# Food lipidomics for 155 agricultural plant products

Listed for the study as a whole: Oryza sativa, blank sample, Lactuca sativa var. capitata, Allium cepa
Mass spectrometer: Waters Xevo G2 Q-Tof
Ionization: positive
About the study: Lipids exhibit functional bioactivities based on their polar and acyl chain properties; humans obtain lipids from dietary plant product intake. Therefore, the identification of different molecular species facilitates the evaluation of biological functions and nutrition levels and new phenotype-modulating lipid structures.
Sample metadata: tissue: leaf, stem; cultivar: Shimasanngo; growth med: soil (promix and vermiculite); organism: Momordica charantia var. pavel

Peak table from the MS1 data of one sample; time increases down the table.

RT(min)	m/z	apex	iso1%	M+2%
0.83	650.426	4.1e2	-	-
0.83	271.095	4.1e2	-	-
0.84	619.434	3.5e2	-	-
0.85	795.486	3.8e2	-	-
0.85	114.092	3.6e2	-	-
0.86	228.074	3.3e2	-	-
0.87	855.500	5.9e2	34	-
0.87	617.419	3.8e2	-	-
0.88	439.354	6.8e2	-	-
0.88	169.138	4.1e2	-	-
0.88	409.356	3.4e2	-	-
0.89	190.959	7.9e2	-	-
0.90	209.190	4.2e2	-	-
0.90	275.206	4.0e2	-	-
0.90	230.253	4.1e2	-	-
0.90	523.349	3.4e2	-	-
0.91	293.210	1.1e3	-	-
0.91	209.194	3.3e2	-	-
0.91	170.130	8.5e2	-	-
0.91	794.471	6.9e2	-	-
0.92	854.490	1.3e3	-	-
0.92	171.148	6.7e2	-	-
0.92	182.984	4.4e2	-	-
0.92	144.980	4.2e2	-	-
0.93	288.293	9.2e2	-	-
0.93	171.142	4.4e2	-	-
0.96	454.327	7.8e2	-	-
0.96	615.384	4.8e2	-	-
0.96	661.434	3.9e2	-	-
0.96	435.294	1.2e3	-	-
0.97	181.123	9.0e2	-	-
0.97	523.339	5.0e2	-	-
0.97	127.079	4.4e2	-	-
0.97	199.167	3.3e2	-	-
0.98	658.395	1.0e3	-	-
0.98	696.474	9.6e2	-	-
0.99	409.343	8.0e2	-	-
0.99	190.958	7.9e2	-	-
0.99	317.205	3.3e2	-	-
1.00	653.443	1.6e3	-	-
1.00	696.461	9.0e2	66	-
1.01	854.480	1.0e3	-	-
1.01	643.409	6.3e2	-	-
1.02	710.474	5.5e2	-	-
1.02	701.418	5.4e2	-	-
1.02	235.170	4.0e2	-	-
1.02	738.520	3.3e2	-	-
1.02	696.448	7.0e2	-	-
1.02	220.171	4.2e2	-	-
1.02	221.121	3.9e2	-	-
1.03	171.148	8.3e2	-	-
1.03	317.195	5.2e2	-	-
1.03	661.423	5.1e2	-	-
1.03	146.979	4.2e2	-	-
1.03	636.448	4.0e2	-	-
1.04	147.932	1.0e3	-	-
1.04	409.350	8.0e2	-	-
1.04	455.352	5.3e2	-	-
1.05	696.479	8.4e2	-	-
1.06	495.341	7.1e2	-	-
1.06	391.335	5.7e2	-	-
1.06	654.441	3.3e2	-	-
1.06	409.340	6.7e2	-	-
1.06	659.406	4.2e2	-	-
1.06	408.304	4.0e2	-	-
1.06	114.091	3.9e2	-	-
1.07	188.959	8.8e2	-	-
1.07	294.204	5.3e2	-	-
1.07	196.999	3.8e2	-	-
1.07	171.148	9.6e2	-	-
1.07	199.166	3.9e2	-	-
1.08	457.369	5.1e2	-	-
1.08	144.983	4.6e2	-	-
1.09	155.978	4.3e2	-	-
1.09	213.185	3.8e2	-	-
1.09	419.325	1.5e3	-	-
1.09	111.091	4.6e2	-	-
1.10	149.933	7.3e2	-	-
1.10	657.404	4.4e2	-	-
1.10	309.219	3.5e2	-	-
1.10	504.409	4.1e2	-	-
1.10	532.437	3.9e2	-	-
1.10	198.095	6.7e2	-	-
1.10	408.295	4.8e2	-	-
1.10	169.126	3.3e2	-	-
1.11	199.171	6.6e2	-	-
1.11	149.025	5.6e2	-	-
1.11	155.974	3.4e2	-	-
1.11	169.132	3.3e2	-	-
1.11	347.242	6.2e2	-	-
1.13	301.213	3.5e2	-	-
1.13	197.001	5.4e2	-	-
1.13	138.075	4.3e2	-	-
1.13	128.108	4.1e2	-	-
1.13	149.930	7.5e2	-	-
1.14	659.409	3.5e2	-	-
1.15	364.277	5.1e2	-	-
1.15	297.182	5.1e2	-	-
1.16	197.003	3.9e2	-	-
1.16	391.266	3.6e2	-	-
